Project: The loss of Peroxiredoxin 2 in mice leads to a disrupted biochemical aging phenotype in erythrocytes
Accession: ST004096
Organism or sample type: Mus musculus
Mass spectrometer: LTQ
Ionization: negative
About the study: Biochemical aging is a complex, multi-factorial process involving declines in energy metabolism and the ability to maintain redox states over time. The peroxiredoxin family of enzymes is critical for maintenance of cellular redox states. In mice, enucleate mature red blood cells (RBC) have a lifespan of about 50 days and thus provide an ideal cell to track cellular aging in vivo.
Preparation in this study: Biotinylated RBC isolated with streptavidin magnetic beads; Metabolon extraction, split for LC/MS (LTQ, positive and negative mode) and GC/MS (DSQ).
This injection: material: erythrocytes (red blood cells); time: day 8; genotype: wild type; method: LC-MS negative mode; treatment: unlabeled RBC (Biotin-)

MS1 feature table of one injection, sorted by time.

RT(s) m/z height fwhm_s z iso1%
59 156.3 2.6e3 11 - -
59 127.1 1.6e4 3 - -
60 189.0 3.8e3 5 - -
60 206.3 1.4e3 3 - -
61 160.2 2.8e3 8 - -
61 320.4 2.5e3 5 1 30
62 200.2 4.1e3 3 - -
63 224.1 3.2e3 3 - -
63 434.1 2.1e3 4 1 37
64 244.3 2.7e3 6 - -
64 344.6 2.2e3 4 1 23
65 261.2 1.6e3 4 - -
66 285.3 1.6e3 3 - -
66 328.9 1.4e3 4 - -
66 235.0 3.0e3 3 - -
67 167.1 6.5e3 4 - -
67 338.1 3.9e3 4 - -
67 196.2 3.3e3 4 - -
67 325.2 3.3e3 4 1 30
67 514.8 1.5e3 2 - -
67 302.9 1.5e4 3 1 19
67 325.0 4.1e3 4 1 24
67 212.1 3.8e3 6 - -
67 302.2 2.4e3 3 - -
67 341.2 2.0e3 2 - -
68 148.1 7.5e3 3 - -
68 423.0 2.0e3 3 - -
68 210.1 1.6e3 7 - -
68 299.4 1.5e3 3 - -
68 251.0 2.9e3 4 - -
70 187.1 7.7e3 3 - -
70 378.2 1.9e3 5 1 40
71 120.3 4.0e3 19 - -
71 339.1 1.4e3 10 - -
71 372.8 1.4e3 4 - -
71 264.2 1.4e3 6 - -
72 364.2 2.2e3 3 - -
72 316.8 1.7e3 5 - -
72 331.0 1.4e3 2 - -
73 330.5 1.8e3 10 - -
73 280.3 1.5e3 8 - -
73 216.2 1.5e3 4 - -
74 320.3 2.2e3 3 - -
74 566.1 1.6e3 4 1 31
74 274.2 1.5e3 5 - -
75 180.1 4.1e3 3 - -
75 244.9 3.3e3 4 - -
75 192.1 1.4e3 10 - -
76 236.1 2.5e3 2 - -
77 229.8 1.4e4 2 1 23
77 181.1 5.2e3 3 - -
77 252.0 2.2e3 3 - -
77 359.1 1.7e3 3 - -
77 396.7 3.0e3 4 - -
77 355.1 1.8e3 4 - -
78 327.1 1.9e3 3 - -
78 311.3 1.5e3 6 - -
79 683.8 2.5e3 1 - -
79 694.1 1.4e3 3 - -
80 226.1 1.4e3 9 - -
80 274.2 1.1e4 2 1 14
80 224.1 3.1e3 2 - -
81 372.6 1.8e3 10 - -
81 150.3 1.2e4 16 - -
82 243.1 4.5e3 3 - -
82 664.2 2.0e3 2 - -
82 309.3 1.7e3 2 - -
82 160.2 1.5e3 7 - -
82 465.9 2.5e3 2 - -
83 278.0 1.3e4 2 - -
83 144.2 3.3e3 4 - -
83 328.5 1.5e3 4 - -
83 240.3 2.2e3 2 - -
83 397.8 1.7e3 3 - -
84 436.9 6.7e3 1 1 32
84 223.0 3.2e3 6 - -
84 303.3 1.4e3 4 - -
84 254.5 8.5e3 44 - -
84 670.1 3.0e3 2 1 46
84 316.7 1.7e3 15 - -
84 298.9 1.4e3 4 - -
84 193.1 3.3e3 3 - -
84 120.3 3.1e3 14 - -
84 266.4 2.0e3 4 - -
84 300.9 1.8e3 4 - -
84 306.2 1.8e3 3 - -
85 194.2 7.1e3 3 - -
85 267.0 5.0e3 2 1 24
85 289.2 3.3e3 2 - -
85 217.0 3.0e3 4 - -
85 191.2 2.3e3 2 - -
85 402.3 2.3e3 2 - -
85 559.3 1.6e3 2 1 33
85 130.2 8.9e3 3 - -
86 270.1 3.4e3 2 - -
86 224.1 1.2e4 2 1 26
86 174.1 2.6e3 3 - -
86 285.4 2.2e3 3 - -
86 350.1 1.9e3 5 - -
87 377.0 1.1e4 2 1 20
